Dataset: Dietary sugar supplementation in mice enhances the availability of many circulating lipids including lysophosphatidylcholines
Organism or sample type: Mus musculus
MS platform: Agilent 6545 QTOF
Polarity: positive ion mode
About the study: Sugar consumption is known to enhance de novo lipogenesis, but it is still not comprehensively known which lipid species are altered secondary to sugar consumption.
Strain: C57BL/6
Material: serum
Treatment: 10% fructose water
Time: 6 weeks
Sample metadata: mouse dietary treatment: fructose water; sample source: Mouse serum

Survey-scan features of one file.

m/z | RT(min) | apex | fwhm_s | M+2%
229.2 | 24.22 | 5.5e3 | 6 | 19
305.2 | 24.22 | 4.9e3 | 6 | -
233.2 | 24.22 | 4.8e3 | 7 | -
163.1 | 24.22 | 4.0e3 | 6 | -
175.1 | 24.23 | 1.7e4 | 6 | 11
257.2 | 24.23 | 9.8e3 | 6 | -
203.2 | 24.23 | 6.2e3 | 6 | -
217.2 | 24.23 | 5.7e3 | 6 | -
189.2 | 24.23 | 5.1e3 | 7 | 21
165.2 | 24.23 | 3.9e3 | 6 | -
205.2 | 24.23 | 3.7e3 | 6 | -
386.4 | 24.23 | 3.4e3 | 7 | -
161.1 | 24.24 | 3.1e4 | 6 | -
219.2 | 24.24 | 5.3e3 | 6 | -
287.3 | 24.24 | 5.1e3 | 4 | -
718.6 | 24.24 | 3.9e3 | 12 | -
179.2 | 24.24 | 3.2e3 | 6 | -
716.6 | 24.26 | 1.8e4 | 4 | -
690.6 | 24.28 | 2.2e6 | 2 | -
852.8 | 24.28 | 3.7e3 | 5 | 20
904.8 | 24.29 | 1.3e5 | 5 | 13
878.8 | 24.29 | 6.6e4 | 4 | 12
930.9 | 24.29 | 2.6e4 | 5 | 19
974.9 | 24.29 | 5.1e4 | 4 | 15
948.9 | 24.29 | 2.8e4 | 4 | 16
1000.9 | 24.29 | 8.9e3 | 5 | 22
962.9 | 24.30 | 5.9e3 | 3 | 19
695.6 | 24.31 | 1.6e4 | 6 | -
988.9 | 24.31 | 1.1e4 | 5 | 21
909.8 | 24.32 | 4.1e3 | 3 | 19
716.6 | 24.34 | 3.3e4 | 6 | -
742.7 | 24.34 | 1.1e4 | 4 | 13
397.4 | 24.34 | 4.0e3 | 4 | -
709.6 | 24.37 | 4.5e3 | 2 | -
704.6 | 24.38 | 1.2e5 | 4 | 9
383.4 | 24.38 | 7.1e4 | 4 | 3
671.6 | 24.38 | 5.3e3 | 10 | -
675.6 | 24.40 | 6.4e3 | 4 | 13
640.6 | 24.41 | 2.8e4 | 4 | 9
305.2 | 24.41 | 3.5e3 | 5 | -
369.4 | 24.42 | 1.4e6 | 2 | -
991.9 | 24.42 | 3.7e3 | 4 | 29
219.2 | 24.43 | 3.4e3 | 6 | -
161.1 | 24.43 | 1.8e4 | 6 | 14
175.1 | 24.43 | 1.0e4 | 6 | 12
257.2 | 24.43 | 6.1e3 | 6 | -
215.2 | 24.43 | 4.9e3 | 6 | -
203.2 | 24.43 | 4.1e3 | 6 | -
229.2 | 24.43 | 3.6e3 | 7 | 25
233.2 | 24.43 | 3.3e3 | 6 | -
193.2 | 24.43 | 3.3e3 | 6 | -
201.2 | 24.43 | 3.2e3 | 6 | -
666.6 | 24.44 | 2.0e6 | 6 | 11
370.4 | 24.44 | 3.6e5 | 6 | 1
1017.9 | 24.44 | 3.6e4 | 5 | 22
649.6 | 24.44 | 6.7e3 | 6 | 14
247.2 | 24.44 | 3.8e3 | 6 | 19
287.3 | 24.44 | 3.5e3 | 6 | -
189.2 | 24.44 | 3.3e3 | 7 | 26
273.3 | 24.44 | 3.0e3 | 6 | -
243.2 | 24.45 | 7.5e3 | 6 | -
259.2 | 24.45 | 4.4e3 | 6 | -
386.4 | 24.45 | 3.9e3 | 7 | -
217.2 | 24.45 | 3.4e3 | 7 | -
692.6 | 24.52 | 2.7e5 | 6 | 9
932.9 | 24.53 | 3.5e3 | 6 | 23
718.7 | 24.55 | 3.5e4 | 4 | 11
397.4 | 24.55 | 1.9e4 | 5 | 4
697.6 | 24.55 | 6.0e3 | 6 | 15
906.9 | 24.55 | 4.3e3 | 5 | 20
383.4 | 24.60 | 2.7e4 | 2 | -
680.6 | 24.63 | 4.3e4 | 5 | 9
383.4 | 24.63 | 3.6e4 | 3 | 4
654.6 | 24.63 | 2.7e3 | 5 | -
706.7 | 24.66 | 4.0e3 | 5 | 18
397.4 | 24.71 | 7.9e3 | 5 | -
694.7 | 24.72 | 1.0e4 | 5 | 15
1324.2 | 24.72 | 3.2e3 | 6 | -
1319.2 | 24.75 | 5.8e3 | 4 | -
369.4 | 24.77 | 9.5e5 | 6 | 3
668.6 | 24.77 | 5.3e5 | 5 | 9
1020.0 | 24.77 | 7.6e4 | 4 | 20
161.1 | 24.77 | 1.3e4 | 6 | 12
175.1 | 24.77 | 6.4e3 | 6 | 13
386.4 | 24.77 | 3.4e3 | 7 | -
203.2 | 24.77 | 2.7e3 | 5 | -
243.2 | 24.77 | 4.2e3 | 6 | -
257.2 | 24.77 | 3.9e3 | 6 | -
259.2 | 24.77 | 2.9e3 | 6 | -
215.2 | 24.77 | 2.8e3 | 6 | -
642.6 | 24.81 | 9.5e3 | 5 | 10
429.4 | 24.86 | 2.8e3 | 8 | -
682.7 | 24.92 | 5.2e3 | 5 | 12
918.9 | 24.92 | 4.4e3 | 5 | 22
383.4 | 24.93 | 1.4e4 | 5 | 4
892.9 | 24.93 | 4.6e3 | 4 | 20
962.9 | 24.93 | 2.9e3 | 5 | 24
369.4 | 25.14 | 2.1e4 | 5 | 4
890.9 | 25.27 | 3.1e3 | 5 | 23
369.4 | 26.46 | 5.8e3 | 7 | -
